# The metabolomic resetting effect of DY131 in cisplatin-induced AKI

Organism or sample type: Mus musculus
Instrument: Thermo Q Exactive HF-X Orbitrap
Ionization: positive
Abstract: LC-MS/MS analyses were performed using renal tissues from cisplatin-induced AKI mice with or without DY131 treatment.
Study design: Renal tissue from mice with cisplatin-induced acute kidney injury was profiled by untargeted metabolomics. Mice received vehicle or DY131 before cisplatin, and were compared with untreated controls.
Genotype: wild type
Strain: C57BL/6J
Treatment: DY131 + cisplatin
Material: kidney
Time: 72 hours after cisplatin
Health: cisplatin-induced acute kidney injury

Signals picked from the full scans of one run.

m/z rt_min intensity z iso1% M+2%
87.1 0.37 7.8e5 - - -
369.3 0.42 5.9e5 1 31 -
134.1 0.47 2.5e6 1 8 -
663.4 0.51 4.1e6 1 46 11
730.5 0.51 4.0e6 1 51 23
682.5 0.51 2.7e6 1 43 -
385.3 0.51 2.2e6 - - -
812.7 0.51 1.8e6 1 54 19
795.6 0.51 1.2e6 1 62 -
684.6 0.51 1.2e6 1 41 -
197.1 0.51 1.2e6 1 11 -
658.5 0.51 1.1e6 1 44 26
706.5 0.51 8.8e5 1 52 28
536.2 0.51 5.8e5 1 54 -
610.2 0.51 4.5e5 1 52 -
446.4 0.53 2.3e6 1 30 -
429.4 0.53 2.2e6 - - -
337.3 0.53 1.4e6 - - -
430.4 0.53 1.2e6 1 27 -
428.4 0.53 8.1e5 1 13 -
313.3 0.53 6.0e5 - - -
311.2 0.53 4.3e5 - - -
371.1 0.53 3.9e5 - - -
408.3 0.54 7.8e5 - - -
518.5 0.56 6.5e6 - - -
338.3 0.56 6.2e6 - - -
646.6 0.56 2.5e6 1 45 -
628.6 0.56 2.5e6 1 46 -
376.3 0.56 2.3e6 - - -
393.3 0.56 1.1e6 - - -
648.6 0.56 9.5e5 - - -
602.6 0.56 8.8e5 - - -
350.3 0.56 7.2e5 - - -
333.3 0.56 4.8e5 - - -
144.1 0.57 1.1e7 1 7 -
519.5 0.57 6.3e6 - - -
538.5 0.57 3.1e6 - - -
262.3 0.57 1.9e6 1 22 28
394.4 0.57 1.2e6 1 18 -
256.3 0.57 1.0e6 1 16 -
